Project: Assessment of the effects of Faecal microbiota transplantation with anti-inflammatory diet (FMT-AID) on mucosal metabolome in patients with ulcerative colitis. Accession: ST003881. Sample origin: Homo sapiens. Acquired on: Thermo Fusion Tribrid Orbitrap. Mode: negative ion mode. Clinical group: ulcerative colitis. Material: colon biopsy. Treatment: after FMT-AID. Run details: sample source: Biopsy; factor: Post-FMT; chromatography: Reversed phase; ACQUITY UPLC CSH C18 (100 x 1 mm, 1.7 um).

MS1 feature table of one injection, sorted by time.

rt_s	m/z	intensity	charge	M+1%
453	299.1138	6.6e4	-	-
453	209.0819	5.0e4	-	-
453	773.3154	4.3e4	-	-
453	173.5385	4.2e4	-	-
453	340.2244	3.4e4	-	-
453	319.0955	2.0e4	-	-
453	458.2622	1.9e4	-	-
453	458.1936	1.2e4	-	-
453	194.0582	1.1e4	-	-
453	525.2569	1.1e4	-	-
455	247.1188	5.1e4	-	-
455	194.0171	3.9e4	-	-
455	415.2201	2.8e4	-	-
455	543.2785	2.5e4	-	-
455	181.9916	1.8e4	-	-
455	516.2678	1.7e4	-	-
455	287.1502	1.5e4	-	-
456	632.3782	5.9e4	-	-
456	209.0457	3.6e4	-	-
456	147.0451	2.6e4	-	-
456	545.2938	1.7e4	-	-
456	305.0305	1.5e4	-	-
456	397.0656	1.0e4	-	-
458	227.1289	1.4e5	1	11
458	616.3316	1.2e5	1	28
458	871.4541	8.4e4	-	-
458	204.0666	7.4e4	-	-
458	283.1553	4.2e4	-	-
458	206.0459	3.6e4	-	-
458	241.0719	2.2e4	-	-
458	194.0215	1.4e4	-	-
458	322.1411	1.3e4	-	-
458	208.0673	1.2e4	-	-
458	325.9975	1.1e4	-	-
458	210.0682	1.0e4	-	-
460	674.3735	1.2e5	-	-
460	194.0151	7.0e4	-	-
460	283.1189	4.6e4	-	-
460	194.0779	3.3e4	-	-
460	700.3530	1.8e4	-	-
460	193.0382	1.8e4	-	-
460	244.1194	1.5e4	-	-
460	431.2302	1.2e4	-	-
462	206.0823	1.5e5	1	14
462	194.0758	6.6e4	-	-
462	872.3839	4.7e4	-	-
462	425.0969	2.8e4	-	-
462	366.0367	2.7e4	-	-
462	791.4317	2.7e4	-	-
462	555.3151	2.0e4	-	-
462	266.0672	2.0e4	-	-
462	589.3724	1.9e4	-	-
462	210.0657	1.6e4	-	-
462	479.0688	1.3e4	-	-
462	250.0722	1.2e4	-	-
462	194.0821	1.0e4	-	-
464	218.0857	7.5e4	-	-
464	348.1930	6.6e4	-	-
464	157.0505	5.4e4	-	-
464	699.3689	3.8e4	-	-
464	391.1990	3.0e4	-	-
464	642.3471	2.5e4	-	-
464	208.0556	1.6e4	-	-
464	194.3435	1.0e4	-	-
464	399.2250	1.0e4	-	-
465	179.0350	1.3e5	1	9
465	342.2400	1.0e5	1	19
465	247.0824	9.9e4	1	12
465	144.0454	9.4e4	-	-
465	358.1985	7.0e4	-	-
465	164.0716	5.1e4	-	-
465	403.1149	3.8e4	1	23
465	285.1709	2.8e4	-	-
465	537.2931	1.5e4	-	-
465	405.2145	1.4e4	-	-
465	111.0086	1.0e4	-	-
467	195.0640	8.8e4	-	-
467	371.2302	4.8e4	-	-
467	321.1457	3.9e4	-	-
467	189.0769	3.3e4	-	-
467	811.4692	3.1e4	-	-
467	406.1985	2.4e4	-	-
467	330.1383	2.1e4	-	-
467	378.2036	1.9e4	-	-
467	355.1049	1.4e4	-	-
467	329.1033	1.3e4	-	-
469	229.1446	9.7e4	-	-
469	724.3259	5.7e4	-	-
469	217.1082	4.3e4	-	-
469	720.3943	3.1e4	-	-
469	307.9869	2.9e4	-	-
469	332.0414	2.9e4	-	-
469	777.8830	2.6e4	2	85
469	111.0814	2.1e4	-	-
469	257.0345	1.9e4	-	-
469	427.2563	1.9e4	-	-
469	374.2087	1.9e4	-	-
469	263.0522	1.6e4	-	-
469	352.9841	1.0e4	-	-
471	345.1344	1.3e5	1	21
